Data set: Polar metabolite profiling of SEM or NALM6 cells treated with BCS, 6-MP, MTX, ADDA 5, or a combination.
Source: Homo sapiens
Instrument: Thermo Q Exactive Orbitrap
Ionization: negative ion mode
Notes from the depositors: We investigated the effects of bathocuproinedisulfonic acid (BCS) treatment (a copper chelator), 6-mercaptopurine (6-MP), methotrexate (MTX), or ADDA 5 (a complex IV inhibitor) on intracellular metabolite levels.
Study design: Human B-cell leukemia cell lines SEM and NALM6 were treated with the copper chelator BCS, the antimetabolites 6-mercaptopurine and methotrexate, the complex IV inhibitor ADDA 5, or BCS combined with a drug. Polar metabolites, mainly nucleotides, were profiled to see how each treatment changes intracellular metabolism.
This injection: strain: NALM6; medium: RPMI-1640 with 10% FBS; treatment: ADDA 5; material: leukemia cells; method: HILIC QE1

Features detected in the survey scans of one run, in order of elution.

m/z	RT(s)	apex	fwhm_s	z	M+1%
243.990	238	1.4e6	8	-	-
260.969	238	5.7e6	9	-	-
206.990	238	5.3e6	29	-	-
108.975	238	2.3e6	6	-	-
155.976	243	5.3e6	27	-	-
173.007	243	4.0e6	22	-	-
212.018	243	2.9e6	17	-	-
94.996	243	1.9e6	8	-	-
286.972	243	1.3e6	3	-	-
153.992	244	7.3e6	21	-	-
260.969	244	6.9e6	4	-	-
232.993	244	6.1e6	4	-	-
305.971	244	5.4e6	15	-	-
174.002	244	5.1e6	27	-	-
256.974	244	4.9e6	4	-	-
257.955	244	4.5e6	14	-	-
202.987	244	4.2e6	17	-	-
230.995	244	2.5e6	5	-	-
394.915	244	2.5e6	8	-	-
126.968	244	2.5e6	13	-	-
88.105	244	2.3e6	17	-	-
124.987	244	2.1e6	11	-	-
153.988	244	2.1e6	5	-	-
261.996	246	6.8e6	7	-	-
245.972	246	6.7e6	3	-	-
398.968	246	5.2e6	24	-	-
278.983	246	4.7e6	4	-	-
395.008	246	3.7e6	14	-	-
243.985	246	3.7e6	6	-	-
394.924	246	2.7e6	6	-	-
305.979	246	1.7e6	7	-	-
228.979	249	6.5e6	13	-	-
234.985	249	5.7e6	4	-	-
229.959	249	5.5e6	16	-	-
235.978	249	3.6e6	5	-	-
236.969	249	3.1e6	14	-	-
228.008	249	2.6e6	5	-	-
353.975	249	2.1e6	19	-	-
194.011	249	1.9e6	6	-	-
305.971	251	5.4e6	13	-	-
232.993	251	4.1e6	11	-	-
200.013	251	3.2e6	11	-	-
189.979	251	2.8e6	17	-	-
91.727	251	2.6e6	17	-	-
335.017	251	2.3e6	31	-	-
395.174	251	2.1e6	8	-	-
310.987	251	1.7e6	5	-	-
260.003	251	1.6e6	6	-	-
173.026	251	1.4e6	8	-	-
309.994	251	1.3e6	5	-	-
366.971	252	4.5e5	10	-	-
139.985	252	5.7e6	25	-	-
164.989	252	5.0e6	16	-	-
178.987	252	2.6e6	6	-	-
307.000	254	5.3e6	5	-	-
257.960	254	4.9e6	8	-	-
258.095	254	4.7e6	3	-	-
207.983	254	4.4e6	25	-	-
214.987	254	4.2e6	17	-	-
120.999	254	3.8e6	24	-	-
233.977	254	3.8e6	10	-	-
126.986	254	3.5e6	48	-	-
258.008	254	3.3e6	6	-	-
153.990	254	3.2e6	17	-	-
307.009	254	2.9e6	3	-	-
139.023	254	2.4e6	29	-	-
214.995	254	2.3e6	10	-	-
94.996	254	2.2e6	6	-	-
275.013	254	1.9e6	5	-	-
364.992	254	1.4e6	3	-	-
229.975	254	9.3e5	3	-	-
260.969	255	6.5e6	11	-	-
98.743	256	6.0e6	32	-	-
185.969	256	5.9e6	32	-	-
87.997	256	5.3e6	11	-	-
177.979	256	4.7e6	17	-	-
123.994	256	4.3e6	13	-	-
812.921	256	3.7e6	6	-	-
352.981	256	3.6e6	13	-	-
176.984	256	3.5e6	10	-	-
164.018	256	3.2e6	27	-	-
192.979	256	2.8e6	17	-	-
394.758	256	2.6e6	6	-	-
258.032	256	2.1e6	8	-	-
139.981	256	1.9e6	6	-	-
310.977	256	1.8e6	8	-	-
154.981	256	1.6e6	11	-	-
305.979	256	1.4e6	7	-	-
428.933	256	1.3e6	7	-	-
275.973	257	7.4e6	13	-	-
261.661	257	1.7e6	14	-	-
258.004	257	6.3e6	27	-	-
208.974	257	5.6e6	11	-	-
188.984	257	5.4e6	25	-	-
140.990	257	2.8e6	11	-	-
111.990	257	2.3e6	6	-	-
241.974	257	1.8e6	13	-	-
170.980	257	1.8e6	14	-	-
246.971	257	1.3e6	11	-	-
138.981	259	3.9e6	10	-	-
